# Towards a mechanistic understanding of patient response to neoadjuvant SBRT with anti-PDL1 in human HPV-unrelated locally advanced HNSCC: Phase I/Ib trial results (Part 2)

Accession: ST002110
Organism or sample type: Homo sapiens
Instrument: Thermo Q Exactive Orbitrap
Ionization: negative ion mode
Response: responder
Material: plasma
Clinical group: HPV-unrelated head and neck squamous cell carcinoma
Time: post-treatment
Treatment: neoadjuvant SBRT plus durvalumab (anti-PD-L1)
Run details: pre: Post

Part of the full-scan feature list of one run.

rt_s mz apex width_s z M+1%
42 376.966 4.8e4 6 - -
42 799.000 3.6e4 3 - -
42 754.994 2.6e4 2 - -
42 852.971 2.4e4 3 - -
43 584.938 6.4e4 5 - -
43 784.984 5.8e4 2 - -
43 734.929 5.0e4 3 - -
43 666.941 4.9e4 4 - -
43 598.954 3.4e4 2 - -
43 638.951 3.4e4 2 - -
43 868.944 3.1e4 3 - -
43 882.959 3.1e4 2 - -
43 664.921 2.9e4 3 - -
43 254.944 2.8e4 5 - -
43 694.910 2.8e4 2 - -
43 484.941 2.5e4 4 - -
43 448.940 2.5e4 3 - -
43 165.013 2.3e4 3 - -
43 540.933 1.7e5 5 - -
43 592.947 1.4e5 4 - -
43 688.966 1.4e5 4 - -
43 622.936 1.3e5 4 - -
43 605.004 1.3e5 6 - -
43 590.988 1.2e5 4 - -
43 704.940 1.1e5 5 - -
43 716.996 1.0e5 5 - -
43 359.998 1.0e5 6 - -
43 690.923 8.2e4 4 - -
43 674.950 7.8e4 4 - -
43 570.922 7.5e4 3 - -
43 322.000 7.1e4 6 - -
43 307.985 6.9e4 6 - -
43 672.992 5.8e4 5 - -
43 502.935 5.6e4 4 - -
43 786.943 5.4e4 4 - -
43 658.976 5.4e4 4 - -
43 488.919 4.7e4 4 - -
43 472.985 4.6e4 5 - -
43 800.958 4.5e4 3 - -
43 524.004 4.5e4 5 - -
43 150.066 3.8e4 5 - -
43 570.962 3.4e4 4 - -
43 278.996 3.3e4 4 - -
43 610.949 3.3e4 2 - -
43 814.974 3.3e4 2 - -
43 268.942 3.2e4 2 - -
43 624.894 3.2e4 4 - -
43 434.947 3.0e4 4 - -
43 788.900 2.9e4 4 - -
43 838.956 2.8e4 3 - -
43 742.938 2.8e4 4 - -
43 366.898 2.6e4 3 - -
43 769.009 2.6e4 3 - -
43 336.947 2.5e4 3 - -
43 295.089 2.4e4 3 - -
43 143.081 2.3e4 4 - -
43 622.978 2.2e4 2 - -
43 703.983 2.1e4 2 - -
43 146.100 1.9e4 5 - -
43 638.910 6.1e4 4 - -
43 756.954 5.2e4 4 - -
43 772.926 5.1e4 4 - -
43 720.913 5.1e4 4 - -
43 405.962 4.0e4 4 - -
43 402.938 3.8e4 4 - -
43 816.933 3.5e4 3 - -
43 854.928 3.4e4 4 - -
43 624.934 3.0e4 3 - -
44 109.985 2.6e4 4 - -
45 660.935 5.2e4 4 - -
45 392.940 2.8e4 3 - -
45 526.957 2.6e4 3 - -
45 351.021 2.1e4 7 - -
45 486.899 2.1e4 2 - -
45 458.930 1.7e5 5 - -
45 376.927 1.6e5 4 - -
45 210.962 1.5e5 7 - -
45 494.970 1.5e5 5 - -
45 213.085 1.5e5 8 - -
45 316.948 1.4e5 4 - -
45 496.928 1.2e5 4 - -
45 526.917 1.2e5 4 - -
45 144.972 9.9e4 6 - -
45 578.931 9.9e4 4 - -
45 608.921 9.9e4 4 - -
45 480.953 9.5e4 2 - -
45 308.940 9.3e4 6 - -
45 398.951 9.1e4 4 - -
45 414.925 8.7e4 4 - -
45 576.972 7.9e4 4 - -
45 199.069 7.9e4 8 - -
45 444.914 7.8e4 5 - -
45 512.902 7.3e4 4 - -
45 676.909 7.1e4 2 - -
45 196.946 6.8e4 4 - -
45 556.907 6.5e4 4 - -
45 362.911 6.3e4 5 - -
45 130.956 5.9e4 2 - -
45 594.905 5.7e4 4 - -
45 482.912 5.0e4 3 - -
